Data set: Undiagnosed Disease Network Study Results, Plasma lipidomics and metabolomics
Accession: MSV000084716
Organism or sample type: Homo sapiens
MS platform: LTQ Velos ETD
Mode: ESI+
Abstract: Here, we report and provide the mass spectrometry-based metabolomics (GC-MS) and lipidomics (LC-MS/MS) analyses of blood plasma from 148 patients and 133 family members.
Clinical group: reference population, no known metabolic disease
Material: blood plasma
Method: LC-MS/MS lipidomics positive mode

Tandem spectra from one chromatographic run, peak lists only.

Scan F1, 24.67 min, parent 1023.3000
m/e | relative abundance
:--- | :---
281.2089 | 36
310.1020 | 28
768.6331 | 29
781.6912 | 26
797.0312 | 29
810.0998 | 58
835.7811 | 55
851.6068 | 29
852.9728 | 62
962.2962 | 25
963.0296 | 100
963.8350 | 45
1005.1752 | 52
1006.3232 | 39

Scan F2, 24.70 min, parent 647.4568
m/e | relative abundance
:--- | :---
147.1169 | 1
189.1638 | 1
291.1145 | 1
347.1769 | 7
348.1806 | 1
385.2291 | 2
403.2398 | 2
441.2917 | 16
442.2950 | 3
479.2707 | 1
591.3964 | 4
592.4011 | 1
647.4589 | 100

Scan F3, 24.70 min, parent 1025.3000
m/e | relative abundance
:--- | :---
379.4223 | 18
493.5662 | 12
497.2823 | 13
725.4673 | 34
733.3494 | 19
823.5266 | 14
881.8148 | 13
938.8396 | 12
968.2087 | 17
989.9636 | 15
996.9007 | 16
1007.3896 | 100
1008.1203 | 13
1009.3645 | 12

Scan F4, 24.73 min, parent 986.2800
m/e | relative abundance
:--- | :---
281.0108 | 40
283.0370 | 71
357.0588 | 58
358.0858 | 32
359.0695 | 32
430.0935 | 42
431.0900 | 100
432.0575 | 73
433.0788 | 79
504.1575 | 33
505.1490 | 62
506.1265 | 60
507.0873 | 84
969.2056 | 43

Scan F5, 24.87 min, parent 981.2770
m/e | relative abundance
:--- | :---
149.0448 | 100
221.0842 | 72
225.0429 | 72
239.0940 | 29
281.0497 | 91
285.0092 | 38
299.0623 | 91
300.0605 | 34
341.0179 | 51
355.0706 | 80
359.0283 | 66
360.0231 | 28
361.0266 | 29
576.4741 | 65

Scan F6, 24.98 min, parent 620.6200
m/e | relative abundance
:--- | :---
250.2528 | 26
251.2561 | 25
252.2699 | 11
253.2718 | 13
264.2682 | 96
265.2715 | 100
266.2737 | 17
268.2632 | 6
269.2663 | 5
282.2788 | 22
283.2822 | 24
354.3729 | 6
601.6100 | 7
602.6206 | 10

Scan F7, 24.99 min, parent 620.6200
m/e | relative abundance
:--- | :---
250.2816 | 10
251.2871 | 8
264.2994 | 40
265.2946 | 38
266.2729 | 9
282.2964 | 4
283.2705 | 4
354.3898 | 3
355.3631 | 4
589.6738 | 13
590.6406 | 8
601.6777 | 100
602.6110 | 57

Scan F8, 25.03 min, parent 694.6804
m/e | relative abundance
:--- | :---
309.2785 | 83
310.3064 | 6
311.2940 | 100
676.6577 | 9

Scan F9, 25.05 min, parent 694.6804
m/e | relative abundance
:--- | :---
309.2462 | 29
311.3227 | 32
395.3603 | 4
618.5869 | 4
634.5145 | 11
635.4381 | 7
636.5400 | 11
637.3092 | 5
658.7753 | 6
659.6331 | 5
676.6644 | 61
677.6516 | 20
685.6356 | 7
694.6722 | 100

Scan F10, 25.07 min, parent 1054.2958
m/e | relative abundance
:--- | :---
149.0449 | 80
221.0845 | 93
225.0429 | 60
239.0949 | 33
281.0510 | 82
282.0515 | 27
285.0093 | 44
299.0616 | 71
341.0179 | 58
342.0186 | 25
355.0699 | 100
356.0708 | 51
359.0283 | 50
415.0366 | 31

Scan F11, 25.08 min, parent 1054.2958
m/e | relative abundance
:--- | :---
149.0448 | 56
221.0843 | 74
225.0428 | 48
239.0946 | 28
266.9988 | 14
281.0507 | 71
285.0092 | 34
299.0613 | 61
341.0175 | 50
344.9761 | 16
355.0696 | 100
359.0280 | 50
400.9843 | 17
415.0363 | 32

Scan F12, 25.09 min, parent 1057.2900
m/e | relative abundance
:--- | :---
149.0448 | 96
221.0843 | 100
222.0847 | 37
225.0429 | 73
239.0948 | 43
281.0510 | 84
282.0512 | 41
285.0093 | 38
299.0616 | 65
341.0181 | 49
355.0700 | 86
356.0705 | 70
357.0679 | 51
359.0284 | 46

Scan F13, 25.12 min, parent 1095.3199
m/e | relative abundance
:--- | :---
767.8462 | 59
787.6813 | 53
788.7000 | 100
921.8543 | 64
941.3405 | 33
951.9171 | 42
965.8948 | 36
1036.3390 | 70
1037.1088 | 60
1039.8225 | 28
1061.0420 | 34
1075.1179 | 45
1077.7511 | 92
1083.5961 | 39

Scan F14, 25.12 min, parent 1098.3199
m/e | relative abundance
:--- | :---
453.2725 | 51
626.3887 | 42
696.3555 | 47
757.8038 | 42
856.8332 | 46
898.8018 | 65
968.1177 | 54
998.0873 | 37
1011.0773 | 36
1013.9943 | 45
1039.0593 | 48
1049.2944 | 42
1062.7708 | 100
1080.3691 | 52

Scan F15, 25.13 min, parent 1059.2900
m/e | relative abundance
:--- | :---
281.0585 | 37
282.0739 | 29
283.0820 | 29
355.0977 | 66
356.1243 | 62
357.1011 | 100
358.1014 | 57
359.0743 | 25
430.1105 | 28
431.1266 | 46
432.1324 | 34
505.1706 | 43
506.1583 | 41
1042.4608 | 28

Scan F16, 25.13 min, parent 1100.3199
m/e | relative abundance
:--- | :---
281.1199 | 71
341.1589 | 54
355.0617 | 91
415.2397 | 25
429.0861 | 41
503.2569 | 43
792.7464 | 29
865.7022 | 23
1040.1921 | 33
1041.1005 | 35
1056.9711 | 22
1065.1420 | 30
1082.1519 | 100
1082.9370 | 24

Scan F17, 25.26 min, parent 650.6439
m/e | relative abundance
:--- | :---
282.2649 | 7
300.3572 | 9
328.3092 | 5
590.5131 | 4
591.4464 | 4
592.3941 | 4
594.3905 | 5
614.6184 | 4
632.6796 | 100
633.5690 | 9

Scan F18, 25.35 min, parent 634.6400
m/e | relative abundance
:--- | :---
252.2689 | 10
253.2722 | 12
254.2755 | 4
264.2687 | 77
265.2719 | 100
266.2748 | 29
282.2792 | 18
283.2827 | 23
284.2849 | 7
368.3888 | 7
369.3921 | 4
616.6370 | 13
634.6442 | 5

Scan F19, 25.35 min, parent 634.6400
m/e | relative abundance
:--- | :---
264.3274 | 39
265.2820 | 41
266.2780 | 17
282.3073 | 4
283.2840 | 6
368.4079 | 3
369.4245 | 4
603.7361 | 8
604.6943 | 12
614.8037 | 3
615.7499 | 49
616.6646 | 100

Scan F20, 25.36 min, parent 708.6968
m/e | relative abundance
:--- | :---
411.4662 | 4
607.3464 | 5
632.6881 | 41
648.4059 | 7
649.7708 | 7
650.6609 | 100
651.6929 | 5
652.6203 | 7
662.4156 | 6
663.5217 | 36
672.4297 | 7
673.3116 | 4
690.5763 | 46
691.4910 | 20

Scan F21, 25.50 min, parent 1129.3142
m/e | relative abundance
:--- | :---
149.0448 | 85
221.0843 | 100
225.0427 | 74
239.0945 | 38
281.0505 | 65
282.0514 | 21
285.0089 | 47
299.0615 | 65
341.0174 | 61
355.0694 | 89
356.0695 | 30
357.0679 | 29
359.0276 | 63
361.0262 | 22

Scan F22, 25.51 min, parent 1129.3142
m/e | relative abundance
:--- | :---
149.0447 | 75
221.0842 | 100
225.0428 | 73
239.0944 | 37
281.0504 | 69
282.0511 | 23
285.0093 | 43
299.0614 | 69
341.0176 | 67
342.0173 | 29
355.0697 | 88
356.0699 | 44
359.0279 | 64
360.0283 | 29

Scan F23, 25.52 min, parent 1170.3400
m/e | relative abundance
:--- | :---
265.2571 | 10
377.2912 | 22
593.2587 | 8
846.9661 | 30
908.9653 | 46
944.6626 | 52
1022.8242 | 20
1074.2847 | 30
1085.4684 | 18
1095.9894 | 24
1110.1265 | 14
1114.9819 | 40
1148.3384 | 37
1152.8833 | 100

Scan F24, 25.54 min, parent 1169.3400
m/e | relative abundance
:--- | :---
331.2806 | 27
479.5847 | 56
806.5490 | 26
881.1888 | 47
917.2733 | 35
969.0684 | 28
1021.9896 | 47
1055.8895 | 23
1067.3889 | 100
1109.1191 | 32
1111.2151 | 52
1112.0691 | 33
1119.0968 | 23
1151.0725 | 47

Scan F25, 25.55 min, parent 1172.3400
m/e | relative abundance
:--- | :---
507.4344 | 52
691.7051 | 30
884.7102 | 30
912.7720 | 37
941.9800 | 45
987.0267 | 54
990.0433 | 55
1084.2982 | 35
1087.7399 | 71
1098.1606 | 31
1109.2471 | 47
1112.1472 | 47
1136.4531 | 44
1155.1006 | 100

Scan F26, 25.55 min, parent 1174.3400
m/e | relative abundance
:--- | :---
281.0394 | 36
355.1588 | 81
385.3500 | 44
428.9320 | 86
742.6234 | 59
769.5060 | 36
874.5616 | 45
920.7328 | 53
972.9737 | 47
994.1929 | 71
1129.2389 | 48
1137.2181 | 54
1151.0490 | 45
1156.5685 | 100

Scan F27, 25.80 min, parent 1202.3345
m/e | relative abundance
:--- | :---
149.0448 | 87
221.0843 | 100
225.0429 | 76
239.0950 | 31
281.0507 | 78
285.0090 | 49
299.0612 | 72
341.0174 | 63
342.0183 | 30
355.0696 | 75
356.0701 | 26
359.0276 | 71
360.0285 | 24
415.0360 | 27

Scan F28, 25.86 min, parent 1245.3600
m/e | relative abundance
:--- | :---
604.8649 | 31
781.6379 | 32
822.1417 | 94
873.9744 | 52
898.3167 | 48
927.2354 | 80
955.1458 | 48
1014.4111 | 46
1125.7043 | 78
1185.8184 | 44
1209.3757 | 60
1212.8497 | 93
1218.7350 | 100
1227.3070 | 32

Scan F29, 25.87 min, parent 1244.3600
m/e | relative abundance
:--- | :---
817.6987 | 70
875.7163 | 45
883.2322 | 60
883.9636 | 25
895.9911 | 36
1026.3593 | 100
1111.1038 | 30
1126.0984 | 17
1130.0876 | 19
1184.8456 | 17
1192.9407 | 24
1209.1370 | 75
1214.8121 | 29
1226.0371 | 72

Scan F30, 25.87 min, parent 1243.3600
m/e | relative abundance
:--- | :---
729.5034 | 62
763.2623 | 71
843.7581 | 68
862.7756 | 49
913.1750 | 78
941.2971 | 74
998.6630 | 47
1057.1440 | 42
1076.5978 | 50
1112.8130 | 49
1159.0536 | 65
1207.5999 | 43
1225.1830 | 100
1226.0505 | 85

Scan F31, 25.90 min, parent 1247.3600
m/e | relative abundance
:--- | :---
700.6764 | 30
728.6544 | 48
783.6346 | 53
811.9498 | 47
943.9321 | 83
1143.2581 | 43
1162.6010 | 100
1186.7903 | 95
1187.8950 | 69
1195.3077 | 37
1211.4685 | 46
1214.0856 | 33
1215.7539 | 52
1229.8295 | 100

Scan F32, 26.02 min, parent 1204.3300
m/e | relative abundance
:--- | :---
281.0864 | 26
341.1700 | 24
355.0320 | 70
356.0666 | 33
357.1049 | 25
429.0753 | 100
430.1896 | 47
431.1113 | 36
503.1467 | 41
504.2093 | 32
505.1985 | 27
1171.5059 | 13
1186.1833 | 26
1187.3074 | 36

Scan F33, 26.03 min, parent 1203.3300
m/e | relative abundance
:--- | :---
281.1003 | 23
282.1453 | 11
298.9674 | 10
341.0760 | 32
342.1072 | 7
355.0525 | 70
356.1519 | 20
429.1261 | 100
430.1234 | 55
503.0679 | 40
504.1822 | 36
1170.2300 | 6
1185.1436 | 14
1186.1207 | 26

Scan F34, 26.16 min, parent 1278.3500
m/e | relative abundance
:--- | :---
281.0259 | 32
341.1295 | 25
341.9850 | 13
355.0375 | 100
356.0493 | 28
357.0495 | 27
429.0647 | 90
430.0366 | 42
431.0624 | 38
503.1274 | 52
504.1633 | 19
505.1710 | 20
1260.8718 | 18
1261.5541 | 13

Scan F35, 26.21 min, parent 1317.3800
m/e | relative abundance
:--- | :---
402.0343 | 46
471.2740 | 36
538.5192 | 37
735.7665 | 37
870.9583 | 28
887.7673 | 29
985.8940 | 54
1054.9725 | 33
1098.9661 | 35
1184.1028 | 50
1202.0492 | 36
1229.9255 | 38
1259.6169 | 37
1299.8364 | 100

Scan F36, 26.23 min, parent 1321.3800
m/e | relative abundance
:--- | :---
347.0053 | 46
850.7345 | 33
990.8358 | 42
1069.6823 | 41
1090.9336 | 46
1103.7639 | 65
1148.8746 | 37
1160.9690 | 100
1243.5308 | 34
1260.8677 | 36
1263.0306 | 62
1282.5499 | 36
1285.7728 | 42
1304.9658 | 51

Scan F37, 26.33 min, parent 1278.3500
m/e | relative abundance
:--- | :---
281.0540 | 31
340.9878 | 27
342.0161 | 25
355.0349 | 95
356.1257 | 40
357.1343 | 21
429.0536 | 100
430.0608 | 47
431.0602 | 37
503.0685 | 46
504.0973 | 22
505.0756 | 27
1260.0001 | 21
1261.1288 | 51

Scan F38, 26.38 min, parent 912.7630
m/e | relative abundance
:--- | :---
599.5758 | 3
601.5638 | 100
602.1887 | 3
613.5134 | 5
615.5507 | 3
877.7964 | 5
895.7521 | 75
912.7746 | 7

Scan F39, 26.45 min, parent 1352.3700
m/e | relative abundance
:--- | :---
281.0665 | 29
325.0110 | 15
340.9895 | 32
342.0819 | 17
355.0621 | 87
356.0424 | 27
357.0955 | 21
429.0979 | 100
430.0660 | 50
431.0688 | 49
503.1281 | 43
504.1228 | 25
505.1324 | 15
1335.3124 | 16

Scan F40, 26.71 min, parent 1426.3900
m/e | relative abundance
:--- | :---
324.9933 | 16
341.0316 | 50
342.0459 | 14
355.1159 | 93
356.1119 | 39
357.1311 | 22
359.1241 | 11
429.1355 | 100
430.1075 | 55
431.0960 | 32
503.1765 | 54
504.1880 | 34
505.1764 | 19
577.2760 | 12

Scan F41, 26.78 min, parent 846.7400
m/e | relative abundance
:--- | :---
546.5606 | 3
547.6168 | 13
548.5803 | 28
549.5620 | 27
574.5932 | 5
575.5907 | 5
599.6016 | 6
600.6408 | 22
601.6095 | 25
811.8450 | 6
829.0444 | 20
829.8479 | 100

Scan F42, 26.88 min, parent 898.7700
m/e | relative abundance
:--- | :---
598.6734 | 6
599.6671 | 21
600.6331 | 52
601.5835 | 25
602.5814 | 5
862.8901 | 3
863.9485 | 5
880.9375 | 89
881.8184 | 100

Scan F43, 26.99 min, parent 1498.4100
m/e | relative abundance
:--- | :---
324.9739 | 21
340.9851 | 15
355.1194 | 55
369.1228 | 6
429.0743 | 100
503.2165 | 21
563.1147 | 8
577.1969 | 15
1241.5031 | 5
1450.1168 | 6
1461.8108 | 10
1465.0419 | 22
1480.4009 | 7
1481.4700 | 7

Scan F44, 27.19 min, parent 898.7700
m/e | relative abundance
:--- | :---
287.2762 | 5
575.6063 | 38
576.6008 | 96
577.5798 | 64
578.6104 | 4
599.5664 | 6
600.5804 | 13
601.5817 | 10
623.5872 | 7
624.5889 | 19
625.5829 | 19
863.8393 | 8
880.8707 | 39
881.8647 | 100

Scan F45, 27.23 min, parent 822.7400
m/e | relative abundance
:--- | :---
521.5629 | 27
522.5746 | 76
523.5546 | 100
524.5599 | 85
525.5386 | 74
547.5667 | 21
548.5475 | 69
549.5297 | 84
550.5660 | 26
551.5477 | 31
576.6003 | 54
577.5792 | 73
605.6254 | 23
805.8234 | 46

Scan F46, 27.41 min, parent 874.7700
m/e | relative abundance
:--- | :---
574.5718 | 8
575.5615 | 15
576.5655 | 23
577.5635 | 25
578.5678 | 8
579.5817 | 7
599.6137 | 6
600.6140 | 25
601.5894 | 24
839.9191 | 9
857.0210 | 15
857.8597 | 100

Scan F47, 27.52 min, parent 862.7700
m/e | relative abundance
:--- | :---
562.5725 | 36
563.5676 | 54
564.5652 | 55
565.5577 | 60
576.5821 | 19
577.5714 | 20
588.5549 | 28
589.5775 | 34
601.5969 | 11
602.5977 | 52
603.5747 | 56
827.8104 | 15
845.1598 | 13
845.8461 | 100

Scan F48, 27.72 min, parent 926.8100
m/e | relative abundance
:--- | :---
287.3350 | 5
578.6349 | 5
603.6470 | 25
604.6374 | 72
605.6166 | 52
624.5910 | 13
625.5934 | 16
626.6264 | 10
627.6178 | 14
628.6483 | 11
629.6378 | 10
891.9236 | 8
908.9152 | 31
909.8941 | 100

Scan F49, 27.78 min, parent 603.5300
m/e | relative abundance
:--- | :---
135.1700 | 15
247.3040 | 20
263.2704 | 31
264.2998 | 27
265.3153 | 100
266.2927 | 30
319.3182 | 52
320.3144 | 65
321.3303 | 29
339.3412 | 32
340.3443 | 17
528.5392 | 41
529.5384 | 20
546.5529 | 41

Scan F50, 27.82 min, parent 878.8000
m/e | relative abundance
:--- | :---
95.0858 | 6
232.8885 | 5
265.2524 | 9
285.1756 | 5
335.3979 | 5
401.2553 | 5
406.6761 | 5
575.5026 | 76
577.5189 | 67
597.4856 | 86
599.5010 | 60
601.5172 | 69
623.5010 | 100
675.6724 | 5

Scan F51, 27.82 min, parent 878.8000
m/e | relative abundance
:--- | :---
577.5817 | 25
578.5372 | 23
579.5368 | 25
580.5675 | 19
581.5582 | 14
597.5166 | 74
599.5106 | 68
601.5382 | 9
602.5772 | 8
603.5831 | 18
604.5747 | 33
605.5813 | 24
623.5370 | 100
861.8170 | 37

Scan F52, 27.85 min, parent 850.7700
m/e | relative abundance
:--- | :---
549.5439 | 6
550.5209 | 11
551.5463 | 33
552.5518 | 77
553.5204 | 81
575.5894 | 24
576.5540 | 79
577.5020 | 100
578.4802 | 8
579.5335 | 8
604.6472 | 4
605.5699 | 3
815.6951 | 4
833.7809 | 14

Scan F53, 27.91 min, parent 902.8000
m/e | relative abundance
:--- | :---
578.5371 | 6
579.5786 | 5
599.5923 | 4
600.5320 | 13
601.5621 | 20
602.5651 | 31
603.5642 | 38
604.5447 | 27
605.5695 | 24
628.5607 | 8
629.5699 | 9
867.8135 | 9
884.8127 | 21
885.8348 | 100

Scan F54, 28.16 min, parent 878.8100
m/e | relative abundance
:--- | :---
578.0983 | 94
578.7693 | 100
579.4556 | 59
580.4255 | 5
604.0762 | 52
604.8134 | 74
605.5928 | 28
860.9756 | 21
861.9039 | 13

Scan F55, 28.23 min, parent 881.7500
m/e | relative abundance
:--- | :---
577.6104 | 8
578.6057 | 5
579.6165 | 10
580.6267 | 14
581.6129 | 10
599.6156 | 100
600.6014 | 4
603.6367 | 7
605.6577 | 5
606.6575 | 7
607.6384 | 6
625.6213 | 74
863.9082 | 5

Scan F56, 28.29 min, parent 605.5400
m/e | relative abundance
:--- | :---
263.3318 | 10
266.3252 | 100
267.3292 | 20
319.3397 | 13
320.3537 | 19
321.3591 | 28
322.3648 | 25
339.3761 | 22
340.3395 | 29
341.3503 | 16
342.3473 | 6
530.5961 | 36
531.6354 | 9
548.5728 | 10

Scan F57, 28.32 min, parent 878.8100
m/e | relative abundance
:--- | :---
575.5991 | 4
576.6331 | 12
577.6687 | 42
578.6586 | 95
579.6160 | 100
580.5970 | 15
581.6194 | 13
603.6622 | 17
604.6558 | 61
605.6276 | 70
860.9809 | 4
861.9120 | 28

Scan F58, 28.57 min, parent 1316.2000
m/e | relative abundance
:--- | :---
618.5695 | 21
833.8376 | 8
873.8426 | 22
920.2783 | 17
929.7149 | 13
940.1340 | 16
1161.7997 | 27
1185.0168 | 22
1197.7290 | 7
1228.3273 | 8
1269.2234 | 10
1284.4379 | 17
1287.9664 | 100
1298.3822 | 97

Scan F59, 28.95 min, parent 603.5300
m/e | relative abundance
:--- | :---
135.1105 | 12
149.1511 | 13
163.1609 | 9
245.2211 | 12
263.2486 | 34
265.2940 | 100
267.2739 | 13
319.2890 | 68
321.3631 | 25
339.3316 | 45
341.3340 | 29
529.5549 | 29
547.6513 | 9
585.5346 | 9

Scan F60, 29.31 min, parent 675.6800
m/e | relative abundance
:--- | :---
305.2785 | 86
306.2722 | 100
307.2625 | 33
370.4090 | 6
371.3550 | 5

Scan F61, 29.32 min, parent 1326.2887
m/e | relative abundance
:--- | :---
307.2161 | 28
309.1677 | 17
466.1467 | 36
808.5233 | 34
847.8223 | 56
1001.8568 | 19
1015.3057 | 71
1139.2335 | 26
1194.8551 | 23
1238.6752 | 35
1267.8273 | 100
1269.0859 | 25
1308.2432 | 30
1309.7004 | 26

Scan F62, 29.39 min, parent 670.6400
m/e | relative abundance
:--- | :---
283.1961 | 20
303.1791 | 53
311.3781 | 30
369.3922 | 23
370.4515 | 52
371.3929 | 37
425.4187 | 16
523.4999 | 13
595.4695 | 13
611.6979 | 18
612.5547 | 21
635.5459 | 15
652.5662 | 100
653.5270 | 52

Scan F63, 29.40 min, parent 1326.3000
m/e | relative abundance
:--- | :---
675.8155 | 58
745.7639 | 91
747.8120 | 34
1080.4501 | 37
1222.0798 | 48
1234.4492 | 36
1270.1635 | 35
1279.4237 | 35
1287.2034 | 72
1289.5616 | 36
1295.2202 | 43
1296.3918 | 48
1308.0892 | 100
1309.1229 | 53

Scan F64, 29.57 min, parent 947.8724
m/e | relative abundance
:--- | :---
575.5080 | 35
576.5519 | 37
577.5493 | 38
578.6240 | 42
647.6928 | 68
648.6959 | 100
649.6922 | 50
650.7005 | 76
673.7064 | 88
674.7119 | 82
887.8633 | 33
929.2711 | 29
930.1074 | 38
931.0527 | 38

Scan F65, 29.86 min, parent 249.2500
m/e | relative abundance
:--- | :---
118.1557 | 27
132.1304 | 100
231.1771 | 12

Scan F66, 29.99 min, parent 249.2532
m/e | relative abundance
:--- | :---
118.1262 | 30
132.1154 | 100
231.1210 | 10

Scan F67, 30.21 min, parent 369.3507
m/e | relative abundance
:--- | :---
135.1278 | 15
147.1409 | 12
161.1765 | 17
175.1990 | 12
189.2089 | 17
203.1935 | 14
233.2708 | 18
243.2383 | 28
257.2346 | 16
259.2576 | 17
273.2828 | 13
287.2585 | 19
351.1987 | 12
369.3537 | 100

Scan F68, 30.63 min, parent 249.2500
m/e | relative abundance
:--- | :---
118.1133 | 31
132.1296 | 100
231.2202 | 10

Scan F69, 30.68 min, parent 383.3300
m/e | relative abundance
:--- | :---
123.1262 | 9
247.1451 | 10
251.1291 | 11
253.1249 | 19
295.1634 | 20
301.2713 | 13
309.2166 | 10
323.1560 | 35
325.0979 | 15
327.1009 | 36
337.2144 | 9
347.1009 | 10
365.2864 | 100
366.3032 | 11

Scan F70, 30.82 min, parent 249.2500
m/e | relative abundance
:--- | :---
118.1234 | 28
132.1269 | 100
231.1501 | 13

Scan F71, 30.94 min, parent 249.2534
m/e | relative abundance
:--- | :---
118.1276 | 33
132.1167 | 100
231.1299 | 10

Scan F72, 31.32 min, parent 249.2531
m/e | relative abundance
:--- | :---
118.1080 | 30
132.1502 | 100
231.1454 | 10

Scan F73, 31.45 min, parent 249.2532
m/e | relative abundance
:--- | :---
118.1390 | 27
132.1104 | 100
231.1716 | 11

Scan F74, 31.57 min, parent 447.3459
m/e | relative abundance
:--- | :---
85.0717 | 35
99.0581 | 28
141.1020 | 89
142.0949 | 49
149.0759 | 9
289.0567 | 68
290.1013 | 100
307.1658 | 20
308.1854 | 31
388.1771 | 9
413.2186 | 8
430.1716 | 30
431.2086 | 22
447.3397 | 91

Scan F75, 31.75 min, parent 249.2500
m/e | relative abundance
:--- | :---
118.0825 | 26
132.1021 | 100
231.1108 | 11

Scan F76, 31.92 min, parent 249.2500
m/e | relative abundance
:--- | :---
118.1447 | 29
132.1588 | 100
231.1482 | 11

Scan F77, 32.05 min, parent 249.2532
m/e | relative abundance
:--- | :---
118.1286 | 32
132.1476 | 100
231.1799 | 10

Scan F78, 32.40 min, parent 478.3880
m/e | relative abundance
:--- | :---
391.2438 | 7
393.1572 | 7
417.1715 | 6
418.2649 | 18
419.1416 | 18
420.2162 | 12
421.2000 | 17
434.4990 | 5
435.2832 | 6
442.1979 | 6
443.3188 | 9
460.3335 | 41
461.2708 | 55
478.3828 | 100

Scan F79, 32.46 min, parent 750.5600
m/e | relative abundance
:--- | :---
283.2643 | 73
388.1046 | 28
439.2224 | 34
473.2620 | 31
547.6494 | 28
577.7518 | 27
632.5735 | 29
732.7654 | 100
740.6311 | 33
750.5541 | 88

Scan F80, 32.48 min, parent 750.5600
m/e | relative abundance
:--- | :---
619.9712 | 12
620.6550 | 13
662.4038 | 13
665.3572 | 36
676.6193 | 12
689.8029 | 29
690.5832 | 52
692.4888 | 30
706.5955 | 13
714.4026 | 15
715.5107 | 14
731.9777 | 30
732.7802 | 100
733.7918 | 19

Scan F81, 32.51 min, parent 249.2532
m/e | relative abundance
:--- | :---
118.1122 | 32
132.1084 | 100
231.1701 | 11

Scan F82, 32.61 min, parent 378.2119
m/e | relative abundance
:--- | :---
97.0652 | 63
99.0441 | 87
113.0599 | 51
115.0748 | 50
117.8451 | 38
192.2337 | 40
199.1312 | 50
243.8557 | 40
317.1438 | 63
318.1740 | 45
318.2085 | 52
329.9864 | 36
332.1276 | 40
360.2811 | 100

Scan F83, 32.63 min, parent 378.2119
m/e | relative abundance
:--- | :---
113.1052 | 11
115.1546 | 10
123.0888 | 14
157.0745 | 12
248.1693 | 16
318.3706 | 33
319.2984 | 27
320.2562 | 17
332.3635 | 11
334.2607 | 9
342.2625 | 11
343.2179 | 18
360.2370 | 100
361.2711 | 45

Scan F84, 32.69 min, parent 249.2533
m/e | relative abundance
:--- | :---
118.1209 | 32
132.0918 | 100
203.1826 | 3
231.1251 | 11

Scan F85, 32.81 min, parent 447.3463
m/e | relative abundance
:--- | :---
85.0718 | 32
99.0941 | 22
141.0736 | 91
142.1142 | 53
149.0571 | 8
289.0840 | 79
290.1047 | 100
307.1541 | 24
308.1833 | 38
318.2342 | 6
388.1630 | 8
430.2310 | 31
431.2327 | 26
447.3402 | 90

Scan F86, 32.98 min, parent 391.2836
m/e | relative abundance
:--- | :---
114.1220 | 14
149.0027 | 100
150.0197 | 40
167.0016 | 22
168.0266 | 10
261.0970 | 9
262.1874 | 19
279.1630 | 44
280.1436 | 77
332.1632 | 13
357.1804 | 9
373.3444 | 9
374.2889 | 45
375.1533 | 34

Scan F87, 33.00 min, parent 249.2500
m/e | relative abundance
:--- | :---
118.0973 | 27
132.0992 | 100
231.0851 | 11

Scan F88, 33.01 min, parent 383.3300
m/e | relative abundance
:--- | :---
239.0871 | 1
247.2836 | 1
251.1619 | 1
253.1580 | 2
295.1388 | 2
301.2867 | 2
309.1822 | 1
323.1642 | 4
324.2756 | 1
325.1541 | 1
327.0595 | 4
337.3363 | 1
365.2876 | 11
383.3257 | 100

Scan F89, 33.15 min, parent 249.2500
m/e | relative abundance
:--- | :---
118.1058 | 26
132.1126 | 100
231.1530 | 11

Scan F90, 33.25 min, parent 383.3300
m/e | relative abundance
:--- | :---
123.1256 | 11
157.1253 | 8
163.1879 | 8
247.3066 | 8
253.1458 | 16
295.1664 | 19
301.2290 | 12
309.1562 | 10
323.1890 | 39
325.1490 | 13
327.0938 | 42
337.2654 | 8
365.2928 | 100
366.3274 | 8

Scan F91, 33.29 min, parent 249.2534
m/e | relative abundance
:--- | :---
118.1166 | 30
132.0965 | 100
231.1542 | 10
